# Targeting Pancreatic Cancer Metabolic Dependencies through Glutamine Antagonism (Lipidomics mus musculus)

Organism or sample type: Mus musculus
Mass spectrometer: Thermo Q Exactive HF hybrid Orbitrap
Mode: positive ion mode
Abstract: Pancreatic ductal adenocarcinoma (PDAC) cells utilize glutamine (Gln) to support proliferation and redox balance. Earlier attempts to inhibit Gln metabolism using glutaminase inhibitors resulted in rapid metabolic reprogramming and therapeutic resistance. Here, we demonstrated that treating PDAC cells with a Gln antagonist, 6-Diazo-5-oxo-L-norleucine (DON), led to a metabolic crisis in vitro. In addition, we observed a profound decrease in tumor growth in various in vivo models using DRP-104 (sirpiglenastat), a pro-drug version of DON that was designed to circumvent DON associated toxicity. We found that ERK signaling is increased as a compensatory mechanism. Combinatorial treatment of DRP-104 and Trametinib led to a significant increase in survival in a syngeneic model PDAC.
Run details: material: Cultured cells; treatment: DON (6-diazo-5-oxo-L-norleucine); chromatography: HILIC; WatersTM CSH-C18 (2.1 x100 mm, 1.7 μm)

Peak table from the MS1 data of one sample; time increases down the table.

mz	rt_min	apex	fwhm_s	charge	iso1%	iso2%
431.1785	13.40	1.5e4	29	-	-	-
435.2949	13.40	1.3e4	36	-	-	-
825.0492	13.40	1.3e4	6	-	-	-
818.5065	13.42	4.5e4	8	1	66	-
788.6155	13.42	2.2e4	14	1	56	-
832.5819	13.44	1.2e5	8	1	63	-
796.5859	13.44	1.0e5	5	-	-	-
796.5246	13.44	9.2e4	9	1	51	-
920.6224	13.44	4.2e4	5	-	-	-
917.5596	13.44	3.2e4	6	-	-	-
526.4310	13.44	2.0e4	52	-	-	-
470.3319	13.44	1.7e4	31	-	-	-
742.5380	13.46	1.4e5	10	-	-	-
546.4853	13.46	7.1e4	5	-	-	-
538.5190	13.46	6.6e4	8	1	48	-
879.5440	13.46	6.5e4	7	1	49	-
756.5900	13.46	6.3e4	10	1	48	-
524.5034	13.46	5.7e4	5	-	-	-
506.4929	13.46	5.2e4	7	-	-	-
560.5009	13.46	4.8e4	14	1	37	-
457.3494	13.46	3.7e4	36	-	-	-
596.5723	13.46	2.6e4	18	-	-	-
765.5230	13.46	2.6e4	7	-	-	-
786.5009	13.46	1.8e4	5	-	-	-
816.5413	13.46	1.6e4	16	-	-	-
744.5443	13.46	1.4e4	6	-	-	-
373.0977	13.46	1.4e4	31	-	-	-
825.5336	13.48	1.6e5	8	1	44	-
702.5880	13.48	1.5e5	5	1	34	-
818.6052	13.48	1.2e5	10	1	62	-
582.5565	13.48	6.8e4	5	-	-	-
741.0578	13.48	4.5e4	5	-	-	-
822.5601	13.48	3.5e4	14	-	-	-
800.5122	13.48	2.8e4	22	-	-	-
554.1756	13.48	2.3e4	39	-	-	-
718.9163	13.48	1.8e4	7	-	-	-
437.2870	13.48	1.3e4	36	-	-	-
756.5298	13.51	1.1e5	7	1	35	-
830.6376	13.51	7.4e4	4	-	-	-
822.5995	13.51	6.7e4	6	1	59	-
1508.1257	13.51	6.4e4	6	-	-	-
1581.1168	13.51	6.4e4	4	-	-	-
856.5046	13.51	5.1e4	6	1	63	-
919.4998	13.51	4.5e4	7	1	64	-
787.5389	13.51	4.3e4	6	-	-	-
798.5142	13.51	4.2e4	19	-	-	-
941.4813	13.51	4.1e4	7	-	-	-
823.5620	13.51	3.7e4	4	-	-	-
424.3628	13.51	3.2e4	26	-	-	-
850.4902	13.51	3.0e4	6	-	-	-
774.6116	13.51	3.0e4	7	-	-	-
434.3107	13.51	2.7e4	31	-	-	-
840.5869	13.51	2.5e4	7	-	-	-
372.1001	13.51	2.2e4	47	-	-	-
910.5116	13.51	2.1e4	18	-	-	-
728.4951	13.51	2.0e4	28	-	-	-
556.4415	13.51	1.7e4	42	-	-	-
390.1835	13.51	1.7e4	33	-	-	-
614.4837	13.51	1.4e4	42	-	-	-
816.5733	13.53	1.7e5	4	-	-	-
762.6004	13.53	6.3e4	6	1	49	-
1194.8158	13.53	5.8e4	7	-	-	-
726.5420	13.53	5.0e4	9	-	-	-
350.2536	13.53	4.9e4	83	-	-	-
474.2676	13.53	2.5e4	27	-	-	-
462.3615	13.53	2.3e4	48	-	-	-
754.5380	13.53	2.0e4	6	-	-	-
365.2657	13.53	1.8e4	29	-	-	-
360.3619	13.53	1.5e4	37	-	-	-
954.4708	13.53	1.4e4	7	-	-	-
590.4259	13.53	1.2e4	33	-	-	-
766.5388	13.56	1.5e5	6	1	55	-
875.5491	13.56	1.1e5	5	1	41	-
806.5451	13.56	1.0e5	6	1	43	-
704.5591	13.56	6.9e4	6	-	-	-
764.5561	13.56	6.5e4	7	1	70	-
748.5755	13.56	4.8e4	6	-	-	-
788.5196	13.56	3.3e4	9	-	-	-
842.5783	13.56	2.3e4	19	-	-	-
358.2430	13.56	2.1e4	44	-	-	-
512.4154	13.56	1.8e4	38	-	-	-
356.3347	13.56	1.7e4	24	-	-	-
395.3112	13.56	1.4e4	58	-	-	-
802.6423	13.58	1.0e5	7	1	59	-
782.5458	13.58	5.3e4	6	-	-	-
438.3784	13.58	3.2e4	46	-	-	-
901.5645	13.61	1.2e5	7	1	43	-
820.5222	13.61	8.6e4	8	-	-	-
821.5262	13.61	7.9e4	6	-	-	-
461.2851	13.61	5.5e4	87	1	33	-
717.5264	13.61	2.9e4	6	-	-	-
711.5664	13.63	1.3e5	5	-	-	-
832.5611	13.63	8.3e4	7	1	45	-
914.5792	13.63	6.1e4	5	-	-	-
898.5897	13.63	3.0e4	6	-	-	-
464.3730	13.63	1.8e4	32	-	-	-
529.3917	13.63	1.7e4	38	-	-	-
619.5155	13.63	1.6e4	16	-	-	-
406.2795	13.63	1.3e4	17	-	-	-
696.4935	13.65	1.4e5	4	-	-	-
419.2748	13.65	1.1e5	277	-	-	-
734.5691	13.65	1.1e5	7	-	-	-
764.5196	13.65	4.2e4	11	-	-	-
878.6736	13.65	3.6e4	5	-	-	-
612.1636	13.65	2.6e4	30	-	-	-
553.1967	13.65	2.0e4	23	-	-	-
883.6063	13.65	2.0e4	5	-	-	-
414.2306	13.65	1.6e4	56	-	-	-
359.2399	13.65	1.6e4	15	-	-	-
452.3941	13.65	1.5e4	31	-	-	-
704.5228	13.67	9.8e4	7	1	35	-
853.4680	13.67	7.3e4	5	-	-	-
381.2969	13.67	5.0e4	16	-	-	-
738.5424	13.67	4.1e4	7	1	40	-
482.4047	13.67	2.6e4	47	-	-	-
628.1950	13.67	2.3e4	23	-	-	-
656.5248	13.67	2.1e4	9	-	-	-
374.3259	13.67	2.1e4	36	-	-	-
581.3427	13.67	1.6e4	35	-	-	-
844.6420	13.67	1.6e4	5	-	-	-
556.3845	13.67	1.4e4	12	-	-	-
718.2315	13.67	1.3e4	10	-	-	-
420.2952	13.67	1.3e4	30	-	-	-
856.5817	13.69	1.5e5	5	-	-	-
891.5433	13.69	3.6e4	9	1	41	-
376.2089	13.69	2.9e4	35	-	-	-
563.5393	13.69	2.2e4	13	-	-	-
661.5164	13.69	2.2e4	9	-	-	-
806.5662	13.72	1.2e5	7	1	52	-
860.6157	13.72	9.7e4	5	1	62	-
768.5539	13.72	7.9e4	7	1	52	-
780.5891	13.72	6.4e4	5	-	-	-
353.2657	13.72	3.0e4	30	-	-	-
753.5509	13.72	2.7e4	5	-	-	-
936.5303	13.72	1.5e4	12	-	-	-
547.4008	13.72	1.4e4	10	-	-	-
794.5064	13.74	1.6e5	5	1	41	13
913.5767	13.74	1.5e5	5	1	59	14
816.5717	13.74	1.0e5	5	1	38	-
716.5589	13.74	1.0e5	7	1	50	-
891.5952	13.74	9.5e4	5	1	61	-
393.2969	13.74	9.0e4	95	-	-	-
851.5489	13.74	8.7e4	6	1	47	-
701.5307	13.74	7.3e4	10	1	39	-
935.5587	13.74	6.4e4	5	1	61	-
879.4839	13.74	4.8e4	5	-	-	-
435.3674	13.74	4.8e4	67	1	28	-
824.5307	13.74	2.9e4	5	-	-	-
723.5123	13.74	2.3e4	13	-	-	-
790.5358	13.74	2.3e4	9	-	-	-
546.3995	13.74	2.0e4	23	-	-	-
818.6060	13.74	1.9e4	7	-	-	-
497.4559	13.74	1.5e4	16	-	-	-
535.4328	13.76	1.4e5	5	-	-	-
530.4777	13.76	1.3e5	5	-	-	-
743.5775	13.76	5.9e4	7	-	-	-
752.5202	13.76	5.2e4	5	-	-	-
858.5957	13.76	3.1e4	6	1	55	-
700.2348	13.76	1.4e4	13	-	-	-
570.4571	13.76	1.4e4	10	-	-	-
491.3839	13.76	1.3e4	9	-	-	-
806.6050	13.78	6.4e4	5	-	-	-
838.5563	13.78	3.5e4	8	-	-	-
813.6120	13.78	2.2e4	10	-	-	-
470.3318	13.78	1.7e4	8	-	-	-
361.2344	13.78	1.3e4	15	-	-	-
841.5281	13.80	1.6e5	6	1	40	-
720.4913	13.80	8.4e4	4	-	-	-
814.5096	13.80	4.7e4	6	-	-	-
773.6139	13.80	2.8e4	4	-	-	-
458.4200	13.80	2.3e4	23	-	-	-
383.3148	13.80	2.0e4	12	-	-	-
445.1195	13.83	3.6e4	99	-	-	-
371.1007	13.85	8.8e4	86	-	-	-
1039.3139	13.85	7.5e4	7	-	-	-
538.1443	13.85	6.9e4	31	-	-	-
492.4037	13.85	5.4e4	37	-	-	-
537.3795	13.85	2.6e4	36	-	-	-
500.3216	13.85	2.3e4	67	-	-	-
405.3469	13.85	2.2e4	15	-	-	-
1534.1152	13.88	1.4e5	9	-	-	-
798.5980	13.88	1.3e5	12	1	46	16
432.3315	13.88	1.2e5	64	-	-	-
840.5246	13.88	1.2e5	8	-	-	-
368.4245	13.88	9.7e4	75	-	-	-
421.3347	13.88	9.2e4	74	-	-	-
478.3886	13.88	9.1e4	47	1	41	-
760.2146	13.88	8.8e4	5	-	-	-
999.2884	13.88	8.5e4	8	-	-	-
429.3680	13.88	6.0e4	22	-	-	-
478.1772	13.88	5.0e4	12	-	-	-
506.4031	13.88	4.5e4	68	-	-	-
615.4109	13.88	3.1e4	54	-	-	-
478.3716	13.88	2.7e4	30	-	-	-
407.2098	13.88	2.4e4	28	-	-	-
783.6362	13.91	1.6e5	6	-	-	-
757.6209	13.91	1.4e5	6	-	-	-
550.9108	13.91	1.3e5	348	-	-	-
864.5682	13.91	1.2e5	7	1	51	-
460.3626	13.91	1.2e5	55	-	-	-
